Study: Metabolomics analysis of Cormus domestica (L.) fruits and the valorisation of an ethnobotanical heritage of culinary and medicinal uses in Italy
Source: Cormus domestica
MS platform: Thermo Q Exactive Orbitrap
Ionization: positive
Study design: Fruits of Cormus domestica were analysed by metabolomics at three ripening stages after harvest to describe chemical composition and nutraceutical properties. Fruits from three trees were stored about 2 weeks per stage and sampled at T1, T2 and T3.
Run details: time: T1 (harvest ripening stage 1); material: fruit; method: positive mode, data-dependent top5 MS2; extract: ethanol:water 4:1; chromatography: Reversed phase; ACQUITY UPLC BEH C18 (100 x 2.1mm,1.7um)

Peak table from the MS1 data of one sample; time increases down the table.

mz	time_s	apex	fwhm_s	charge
208.1178	148	5.3e5	11	-
207.0238	149	1.6e6	11	-
182.0334	149	1.5e6	9	2
201.0158	149	1.1e6	11	-
191.0386	149	7.8e5	12	-
247.0124	150	3.1e6	11	1
262.9849	150	2.5e6	11	1
261.9769	150	2.4e6	11	-
270.9787	150	9.7e5	11	-
231.0348	150	9.4e5	11	-
118.0578	150	9.2e5	13	-
272.9758	150	6.2e5	11	-
323.0736	151	8.6e5	14	-
233.0235	151	8.3e5	11	-
127.0752	151	6.2e5	66	-
355.0998	153	6.7e6	8	1
171.0652	153	2.1e6	7	1
183.0986	153	8.8e5	12	-
102.9701	154	3.3e6	6	-
371.0738	154	5.7e5	9	-
146.0599	155	1.8e6	9	-
392.0949	155	6.9e5	7	-
116.9858	155	5.7e6	7	-
203.1389	155	1.2e6	8	-
122.9738	155	8.4e5	122	-
127.0751	155	7.2e5	5	-
119.0189	156	2.1e6	130	1
178.1225	156	1.5e6	34	1
367.1498	156	6.9e5	8	-
222.1486	157	2.2e6	6	1
347.1311	157	6.6e5	7	-
127.0751	158	7.1e5	4	-
116.9858	159	6.1e6	3	1
242.0997	160	2.9e6	11	1
169.0495	160	2.7e6	10	1
348.1286	160	1.9e6	7	1
223.1075	162	5.6e5	11	-
359.1311	164	2.2e6	4	1
139.0752	164	1.1e6	12	-
354.1757	164	9.9e5	4	-
111.0440	164	6.3e6	11	1
206.0335	164	5.9e5	6	-
182.0784	164	5.5e5	5	-
323.1100	165	2.9e6	5	1
339.0840	165	7.8e5	4	-
102.9702	166	2.8e6	6	-
211.0938	166	1.6e6	10	-
261.1444	166	6.8e5	8	-
213.0412	166	6.2e5	6	-
515.1369	166	5.6e5	4	-
143.0338	167	2.3e6	27	-
231.0837	167	1.6e6	6	-
217.5413	167	6.1e5	14	-
336.1052	167	5.8e5	8	-
216.0865	167	5.5e5	8	-
347.0949	168	1.8e6	4	-
206.1386	168	9.4e5	5	-
234.1698	168	9.2e5	10	-
374.5771	169	1.1e6	11	-
463.0210	169	1.1e6	13	1
391.0423	169	1.1e6	7	1
111.0803	169	1.1e6	13	-
233.5545	169	7.2e5	3	-
127.0750	169	7.1e5	7	-
243.1202	169	6.6e5	7	-
398.1444	170	7.0e6	6	1
179.0337	170	3.7e6	10	1
217.1044	170	3.3e6	11	1
195.1227	170	2.1e6	11	-
157.0495	170	1.3e6	15	-
240.1804	170	9.1e5	12	-
325.0920	170	8.5e5	12	-
171.1016	170	7.9e5	10	-
762.1083	170	6.2e5	11	-
193.0706	171	3.5e6	11	-
423.0767	171	7.7e5	13	1
194.1174	172	2.4e6	27	-
136.1120	172	2.0e6	14	-
163.0472	172	1.7e6	8	-
175.0600	172	1.0e6	17	-
138.0913	172	8.9e5	10	-
318.1548	172	3.0e6	5	1
345.1303	172	1.2e6	5	-
346.1857	172	7.6e5	5	-
454.0189	173	2.0e6	12	-
431.0447	173	8.4e5	13	-
465.0175	173	6.2e5	13	-
183.0989	174	4.4e6	7	1
143.1066	174	2.7e6	9	1
455.0267	174	2.2e6	12	1
161.1171	174	1.9e6	7	-
439.0547	174	1.6e6	13	-
125.0960	174	1.4e6	8	-
206.1750	174	1.3e6	8	-
226.5466	174	1.0e6	12	-
107.0854	174	9.6e5	8	-
557.1481	174	5.9e5	13	-
367.1499	174	5.8e5	7	-
232.1540	174	5.4e5	9	-
374.0756	175	3.2e6	11	-
216.1229	175	2.5e6	8	-
258.1810	175	9.1e5	11	-
222.1123	175	9.0e5	14	-
425.0645	175	5.5e5	12	-
393.0579	176	4.8e6	11	1
371.0972	176	4.2e6	11	1
729.1635	176	2.3e6	11	1
551.1231	176	2.2e6	10	2
726.2239	176	1.7e6	10	1
117.0334	176	1.7e6	10	-
385.1127	176	1.6e6	11	1
728.1711	176	1.6e6	10	2
373.1130	176	1.5e6	8	1
145.0282	176	1.4e6	10	-
107.0490	176	1.4e6	10	-
89.0382	176	1.3e6	10	-
177.0544	176	1.1e6	10	-
151.0388	176	9.1e5	12	-
91.4609	176	9.0e5	6	-
243.0474	176	8.3e5	9	-
326.1805	176	7.9e5	6	-
88.7743	176	7.1e5	10	-
707.1810	176	6.8e5	3	-
559.1095	176	6.4e5	9	2
289.0706	176	6.3e5	11	-
515.1184	176	6.0e5	4	-
373.0674	176	5.5e5	11	-
724.2079	176	5.4e5	6	-
154.0443	176	5.4e5	13	-
238.1072	176	2.4e6	5	-
168.0654	176	1.5e6	7	-
226.1283	176	1.0e6	13	-
149.0597	176	5.8e5	11	-
279.1335	176	5.8e5	4	-
384.1144	176	5.3e5	6	-
303.1050	177	2.1e6	7	-
298.1498	177	6.2e5	6	-
334.1495	178	1.7e6	8	-
211.0573	178	1.3e6	8	-
171.0622	178	1.1e6	5	-
361.1105	178	9.5e5	5	-
236.0527	178	6.2e5	9	-
498.1576	178	6.0e5	7	-
339.1048	179	3.0e6	4	-
369.1153	179	1.3e6	12	-
353.0635	179	7.1e5	4	-
499.1436	179	7.1e5	13	1
421.1675	179	6.0e5	5	-
117.0545	180	4.3e6	73	-
157.0833	180	3.4e6	9	1
337.0901	180	3.3e6	9	1
332.1338	180	2.5e6	9	1
539.1369	180	7.5e5	11	1
180.1016	181	1.1e6	10	-
280.1630	181	1.0e6	6	-
214.0708	181	9.2e5	11	-
219.0264	182	8.2e5	49	-
169.0856	182	5.4e5	20	-
113.0596	183	6.9e6	7	1
131.0701	183	1.2e6	7	-
222.1487	184	2.1e6	5	1
209.0893	185	1.0e6	7	-
134.9963	185	3.9e6	11	-
143.1066	185	1.0e6	13	-
183.0988	186	4.0e6	7	1
149.0024	186	2.2e6	333	-
167.0704	186	7.9e5	7	-
227.1250	186	5.3e5	15	-
141.0909	187	6.2e6	6	1
224.1279	187	1.1e6	7	-
204.1593	187	7.8e5	6	-
201.1122	187	5.9e5	6	-
159.1015	187	5.7e5	6	-
325.0917	188	4.9e6	8	1
223.0939	188	4.0e6	6	1
246.1699	188	2.9e6	7	1
123.0803	188	1.9e6	9	-
127.0752	188	1.0e6	14	-
253.1521	189	2.7e6	8	-
115.0389	189	2.7e6	62	1
183.1019	189	1.9e6	4	-
231.1702	189	1.7e6	9	-
272.1968	189	1.1e6	5	-
169.0496	189	1.0e6	8	-
545.1475	189	7.3e5	4	-
366.0875	189	5.3e5	14	-
367.1499	189	2.2e6	6	1
125.0596	189	1.5e6	7	-
280.9954	189	7.1e5	59	-
232.1542	190	4.8e6	6	1
204.1230	190	4.4e6	6	1
227.0789	190	2.9e6	5	1
179.0675	190	2.8e6	6	1
109.0647	190	2.7e6	6	1
146.0599	190	2.1e6	6	-
187.0967	190	1.4e6	6	-
120.9807	190	1.1e6	52	-
225.0521	190	1.1e6	6	-
132.0806	190	1.1e6	5	-
144.0807	190	1.0e6	6	-
